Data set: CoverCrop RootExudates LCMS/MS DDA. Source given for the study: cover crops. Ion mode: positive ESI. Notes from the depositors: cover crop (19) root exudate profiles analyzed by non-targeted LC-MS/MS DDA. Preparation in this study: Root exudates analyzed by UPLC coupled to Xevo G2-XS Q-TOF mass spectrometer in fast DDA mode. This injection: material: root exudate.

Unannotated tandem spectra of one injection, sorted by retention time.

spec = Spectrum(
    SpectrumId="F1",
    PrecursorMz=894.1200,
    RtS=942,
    Mz=[297.191, 479.310, 492.982, 682.994, 686.935, 726.118, 759.477, 794.545, 803.243, 849.729, 866.237, 867.611, 875.603, 894.110],
    rel_int=[52, 57, 48, 57, 50, 57, 48, 70, 63, 52, 66, 111, 104, 1000]
)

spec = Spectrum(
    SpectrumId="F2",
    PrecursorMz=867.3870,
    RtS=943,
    Mz=[299.085, 409.252, 495.439, 551.905, 611.173, 630.209, 680.934, 708.607, 740.734, 783.994, 812.753, 821.653, 821.725, 821.995],
    rel_int=[637, 909, 667, 576, 848, 606, 546, 606, 697, 1000, 758, 546, 637, 576]
)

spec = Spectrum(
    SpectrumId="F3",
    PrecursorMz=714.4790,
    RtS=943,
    Mz=[186.121, 266.174, 351.726, 409.288, 481.799, 488.317, 545.342, 574.415, 576.885, 596.488, 643.952, 687.456, 693.193, 714.482],
    rel_int=[314, 288, 275, 275, 275, 458, 405, 314, 288, 275, 484, 432, 392, 1000]
)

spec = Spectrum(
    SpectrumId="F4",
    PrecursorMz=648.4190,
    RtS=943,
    Mz=[100.113, 175.120, 177.120, 203.068, 240.224, 283.156, 287.210, 292.196, 371.287, 527.995, 604.478, 607.475, 608.486, 613.595],
    rel_int=[488, 558, 488, 465, 558, 721, 582, 954, 698, 465, 465, 535, 465, 1000]
)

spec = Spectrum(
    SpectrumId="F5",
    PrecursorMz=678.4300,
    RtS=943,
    Mz=[59.056, 136.051, 214.132, 214.239, 219.101, 287.014, 353.223, 486.992, 507.286, 521.850, 575.417, 583.391, 608.189, 613.899],
    rel_int=[773, 523, 432, 1000, 477, 477, 455, 591, 773, 500, 818, 705, 659, 477]
)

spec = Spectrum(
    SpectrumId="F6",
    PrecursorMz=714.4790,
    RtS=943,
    Mz=[117.089, 206.137, 216.956, 321.184, 389.247, 390.260, 409.754, 413.097, 453.793, 518.858, 531.842, 674.409, 693.201, 702.768],
    rel_int=[585, 585, 1000, 512, 610, 732, 659, 585, 561, 732, 634, 829, 610, 561]
)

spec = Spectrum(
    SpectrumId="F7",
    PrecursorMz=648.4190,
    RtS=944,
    Mz=[100.119, 247.200, 261.014, 391.318, 495.262, 506.419, 551.343, 552.338, 564.267, 564.374, 607.441, 626.540],
    rel_int=[576, 545, 545, 697, 606, 757, 727, 1000, 545, 848, 788, 606]
)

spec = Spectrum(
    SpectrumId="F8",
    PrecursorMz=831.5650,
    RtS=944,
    Mz=[265.182, 315.161, 402.286, 463.267, 504.319, 533.344, 664.959, 667.474, 669.124, 678.925, 701.108, 732.575, 790.306, 816.965],
    rel_int=[168, 323, 213, 219, 135, 200, 142, 1000, 213, 161, 161, 129, 587, 142]
)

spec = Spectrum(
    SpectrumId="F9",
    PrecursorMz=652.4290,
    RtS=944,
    Mz=[71.091, 245.152, 254.114, 280.156, 332.196, 346.213, 389.127, 439.126, 485.353, 525.997, 562.355, 607.373, 611.445, 639.876],
    rel_int=[1000, 827, 904, 346, 461, 404, 404, 404, 519, 481, 365, 423, 442, 365]
)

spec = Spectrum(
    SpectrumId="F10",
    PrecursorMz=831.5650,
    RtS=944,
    Mz=[367.040, 438.776, 442.256, 475.303, 499.119, 583.338, 627.416, 667.459, 686.463, 718.703, 768.538, 797.577, 800.502, 817.711],
    rel_int=[1000, 722, 972, 889, 1000, 639, 778, 639, 806, 945, 889, 1000, 833, 667]
)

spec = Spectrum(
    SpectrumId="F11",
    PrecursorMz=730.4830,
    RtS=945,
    Mz=[57.025, 393.036, 449.222, 472.937, 540.865, 615.032, 626.326, 629.402, 649.011, 671.190, 689.430, 714.721, 721.910, 730.483],
    rel_int=[630, 420, 585, 330, 375, 285, 330, 330, 375, 360, 300, 375, 360, 1000]
)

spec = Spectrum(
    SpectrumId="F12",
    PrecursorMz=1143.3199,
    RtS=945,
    Mz=[522.159, 641.901, 655.938, 667.774, 761.555, 820.778, 847.529, 911.113, 920.587, 1084.295, 1103.885],
    rel_int=[967, 767, 667, 1000, 767, 801, 700, 801, 600, 600, 867]
)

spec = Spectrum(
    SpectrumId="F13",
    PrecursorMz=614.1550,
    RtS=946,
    Mz=[221.081, 223.081, 224.081, 224.095, 225.079, 239.873, 270.006, 356.084, 357.072, 358.063, 359.059, 402.992, 405.001, 419.025],
    rel_int=[214, 353, 241, 245, 205, 379, 188, 482, 862, 972, 1000, 205, 290, 231]
)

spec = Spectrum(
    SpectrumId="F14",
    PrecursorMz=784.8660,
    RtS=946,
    Mz=[87.045, 206.811, 272.172, 282.201, 384.134, 420.304, 615.959, 651.994, 665.470, 673.424, 706.445, 749.639, 765.855, 784.876],
    rel_int=[71, 274, 75, 153, 96, 82, 103, 96, 82, 78, 75, 103, 103, 1000]
)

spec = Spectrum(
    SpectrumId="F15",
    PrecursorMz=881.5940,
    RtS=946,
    Mz=[301.086, 344.085, 394.170, 416.297, 462.450, 587.526, 677.439, 685.162, 714.111, 729.673, 762.245, 797.041, 833.907, 881.582],
    rel_int=[104, 77, 69, 69, 69, 69, 82, 82, 135, 176, 77, 88, 69, 1000]
)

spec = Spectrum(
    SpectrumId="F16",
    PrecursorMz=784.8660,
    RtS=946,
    Mz=[177.983, 264.180, 297.226, 318.882, 349.253, 375.775, 484.397, 622.439, 679.461, 701.896, 735.986, 747.319, 781.176, 784.867],
    rel_int=[59, 72, 59, 64, 99, 64, 101, 59, 67, 126, 165, 81, 62, 1000]
)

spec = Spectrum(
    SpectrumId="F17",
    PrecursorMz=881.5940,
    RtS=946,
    Mz=[312.769, 317.146, 373.930, 403.265, 427.396, 469.106, 568.943, 619.783, 768.476, 795.662, 797.519, 844.517, 850.062, 881.594],
    rel_int=[77, 48, 38, 42, 38, 40, 55, 42, 57, 44, 42, 92, 48, 1000]
)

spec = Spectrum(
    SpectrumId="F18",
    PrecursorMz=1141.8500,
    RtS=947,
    Mz=[115.075, 331.242, 595.376, 629.931, 769.534, 784.514, 818.885, 819.482, 870.444, 1141.833],
    rel_int=[129, 78, 90, 94, 153, 192, 98, 153, 110, 1000]
)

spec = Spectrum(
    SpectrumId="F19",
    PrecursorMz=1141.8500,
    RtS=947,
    Mz=[728.898, 757.034, 794.056, 877.924, 945.272, 976.948, 1121.392, 1122.823, 1132.808, 1133.335],
    rel_int=[167, 167, 151, 1000, 143, 143, 230, 214, 190, 167]
)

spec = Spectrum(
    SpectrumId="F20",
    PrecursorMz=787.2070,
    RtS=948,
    Mz=[175.137, 186.128, 240.967, 273.090, 302.212, 486.240, 503.327, 598.943, 616.382, 655.518, 682.792, 747.595, 765.177, 765.531],
    rel_int=[388, 259, 212, 212, 306, 482, 353, 259, 224, 224, 235, 224, 1000, 388]
)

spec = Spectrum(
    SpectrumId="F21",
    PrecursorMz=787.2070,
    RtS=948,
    Mz=[117.093, 124.099, 331.210, 350.215, 506.329, 634.918, 699.079, 701.812, 747.582, 750.416, 764.754, 765.051, 765.516, 769.509],
    rel_int=[610, 586, 561, 659, 659, 512, 659, 561, 1000, 537, 756, 708, 976, 537]
)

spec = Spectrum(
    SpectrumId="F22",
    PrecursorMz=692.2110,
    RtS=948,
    Mz=[83.084, 100.113, 117.089, 117.096, 159.073, 175.938, 259.089, 286.152, 291.159, 405.035, 447.302, 526.953, 665.248, 692.210],
    rel_int=[125, 1000, 76, 102, 81, 55, 58, 78, 70, 81, 78, 87, 58, 70]
)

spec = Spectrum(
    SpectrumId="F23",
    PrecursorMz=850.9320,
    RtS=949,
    Mz=[215.136, 215.152, 285.186, 347.205, 541.346, 563.882, 667.765, 719.619, 733.473, 770.962, 793.230, 823.873, 824.057, 828.877],
    rel_int=[519, 1000, 423, 442, 654, 461, 519, 481, 481, 481, 461, 519, 519, 461]
)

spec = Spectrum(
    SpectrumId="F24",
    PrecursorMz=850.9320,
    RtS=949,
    Mz=[101.096, 117.087, 237.163, 302.720, 342.983, 416.372, 463.292, 515.340, 570.036, 724.224, 782.920, 822.546, 823.546, 850.925],
    rel_int=[382, 527, 454, 673, 545, 891, 1000, 382, 382, 564, 527, 454, 836, 454]
)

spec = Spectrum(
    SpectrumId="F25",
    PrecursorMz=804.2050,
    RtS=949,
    Mz=[133.095, 176.129, 193.149, 214.128, 339.244, 463.865, 667.779, 710.796, 718.975, 740.231, 769.741, 787.485, 799.293, 804.206],
    rel_int=[75, 52, 64, 52, 78, 119, 52, 93, 55, 52, 64, 64, 72, 1000]
)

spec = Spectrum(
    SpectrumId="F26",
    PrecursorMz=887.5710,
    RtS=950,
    Mz=[174.122, 175.133, 191.931, 253.303, 348.773, 429.283, 617.237, 641.179, 668.166, 733.271, 769.854, 806.715, 818.675, 887.567],
    rel_int=[39, 35, 49, 110, 31, 30, 45, 31, 27, 41, 39, 30, 37, 1000]
)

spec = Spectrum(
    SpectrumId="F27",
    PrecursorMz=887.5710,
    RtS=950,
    Mz=[189.096, 215.166, 292.095, 424.366, 510.046, 597.436, 614.719, 719.473, 736.550, 744.824, 791.802, 809.169, 887.575],
    rel_int=[39, 33, 36, 37, 29, 31, 36, 52, 29, 67, 52, 37, 1000]
)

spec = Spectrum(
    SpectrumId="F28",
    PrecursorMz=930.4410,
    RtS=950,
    Mz=[297.156, 716.472, 762.152, 803.183, 805.351, 913.817],
    rel_int=[815, 889, 1000, 889, 815, 704]
)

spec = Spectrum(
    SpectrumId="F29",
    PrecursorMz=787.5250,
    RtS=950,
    Mz=[125.083, 435.260, 477.209, 545.817, 561.388, 619.345, 666.938, 667.450, 671.648, 684.425, 693.375, 737.515, 741.571, 769.518],
    rel_int=[392, 628, 510, 412, 549, 549, 510, 392, 667, 529, 1000, 686, 392, 471]
)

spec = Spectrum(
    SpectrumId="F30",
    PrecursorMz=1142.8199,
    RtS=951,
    Mz=[739.177, 782.543, 785.483, 823.050, 831.574, 839.867, 841.971, 959.085, 1102.978, 1142.809],
    rel_int=[80, 136, 90, 73, 60, 80, 66, 60, 126, 1000]
)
